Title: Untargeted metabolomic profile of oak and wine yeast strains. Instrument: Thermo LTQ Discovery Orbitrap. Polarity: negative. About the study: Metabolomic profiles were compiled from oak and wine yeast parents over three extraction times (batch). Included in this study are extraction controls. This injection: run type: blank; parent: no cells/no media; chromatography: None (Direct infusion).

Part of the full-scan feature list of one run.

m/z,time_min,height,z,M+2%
326.509,0.04,7.0e4,-,-
655.619,0.05,4.2e5,-,-
655.683,0.05,2.8e5,-,-
655.773,0.05,1.5e5,-,-
164.072,0.06,7.5e4,-,-
81.637,0.06,3.0e4,-,-
656.106,0.07,2.9e5,-,-
164.063,0.08,1.0e5,-,-
164.091,0.08,5.8e4,-,-
72.952,0.08,5.4e4,-,-
72.956,0.08,4.9e4,-,-
656.470,0.09,2.0e5,-,-
164.057,0.09,1.3e5,-,-
72.918,0.09,6.7e4,-,-
72.943,0.09,4.1e4,-,-
274.882,0.09,3.0e4,-,-
72.914,0.10,6.5e4,-,-
656.856,0.10,1.1e5,-,-
164.068,0.10,8.2e4,-,-
72.944,0.10,4.3e4,-,-
299.203,0.10,3.0e4,-,-
655.822,0.11,4.6e5,-,-
163.975,0.11,8.6e4,-,-
163.959,0.11,8.5e4,-,-
137.028,0.12,1.1e6,-,-
655.692,0.12,3.0e5,-,-
655.521,0.12,2.9e5,-,-
678.502,0.12,2.4e5,-,-
326.563,0.12,2.1e5,-,-
163.910,0.12,7.6e4,-,-
127.949,0.12,5.1e4,-,-
72.854,0.12,3.9e4,-,-
655.925,0.13,4.3e5,-,-
655.647,0.13,2.5e5,-,-
139.008,0.13,7.8e4,-,-
699.482,0.13,6.4e4,1,-
285.272,0.13,5.8e4,-,-
322.887,0.13,3.0e4,-,-
656.320,0.14,2.1e5,-,-
299.260,0.14,7.1e4,-,-
257.151,0.14,5.2e4,-,-
241.157,0.14,4.7e4,-,-
352.226,0.14,4.6e4,-,-
655.764,0.14,3.8e5,-,-
655.857,0.14,2.7e5,-,-
655.577,0.14,2.6e5,-,-
72.857,0.14,7.5e4,-,-
163.950,0.14,7.2e4,-,-
149.010,0.14,6.0e4,-,-
339.201,0.14,4.6e4,-,-
171.103,0.14,4.2e4,-,-
656.143,0.15,4.7e5,-,-
655.898,0.15,3.3e5,-,-
326.510,0.15,6.4e4,-,-
195.845,0.15,3.7e4,-,-
485.712,0.15,3.7e4,-,-
227.202,0.16,6.2e6,1,-
255.234,0.16,4.4e6,1,1
283.265,0.16,3.9e6,1,-
656.180,0.16,3.4e5,-,-
451.330,0.16,1.7e5,1,-
388.157,0.16,1.6e5,1,-
297.048,0.16,1.0e5,-,-
157.124,0.16,1.0e5,-,-
265.149,0.16,8.9e4,-,-
297.244,0.16,8.8e4,-,-
164.043,0.16,7.4e4,-,-
199.171,0.16,6.8e4,-,-
343.171,0.16,6.6e4,-,-
72.914,0.16,6.2e4,-,-
83.051,0.16,6.0e4,-,-
165.042,0.16,5.9e4,-,-
164.031,0.16,5.9e4,-,-
271.229,0.16,5.4e4,-,-
78.967,0.16,4.9e4,-,-
81.631,0.16,2.2e4,-,-
677.499,0.17,6.4e5,-,-
223.029,0.17,2.9e5,-,-
656.462,0.17,2.3e5,-,-
656.502,0.17,1.6e5,-,-
298.944,0.17,1.2e5,-,-
164.058,0.17,9.0e4,-,-
325.185,0.17,8.7e4,-,-
164.101,0.17,8.1e4,-,-
311.169,0.17,6.6e4,-,-
72.930,0.17,6.2e4,-,-
72.936,0.17,5.6e4,-,-
269.213,0.17,5.4e4,-,-
679.334,0.17,5.2e4,-,-
369.252,0.17,4.8e4,-,-
72.932,0.17,4.5e4,-,-
656.370,0.18,4.6e5,-,-
164.088,0.18,8.8e4,-,-
164.095,0.18,7.5e4,-,-
110.976,0.18,5.8e4,-,-
370.236,0.18,5.2e4,-,-
788.403,0.18,4.8e4,-,-
224.029,0.18,4.8e4,-,-
213.162,0.18,3.4e4,-,-
91.023,0.18,3.3e4,-,-
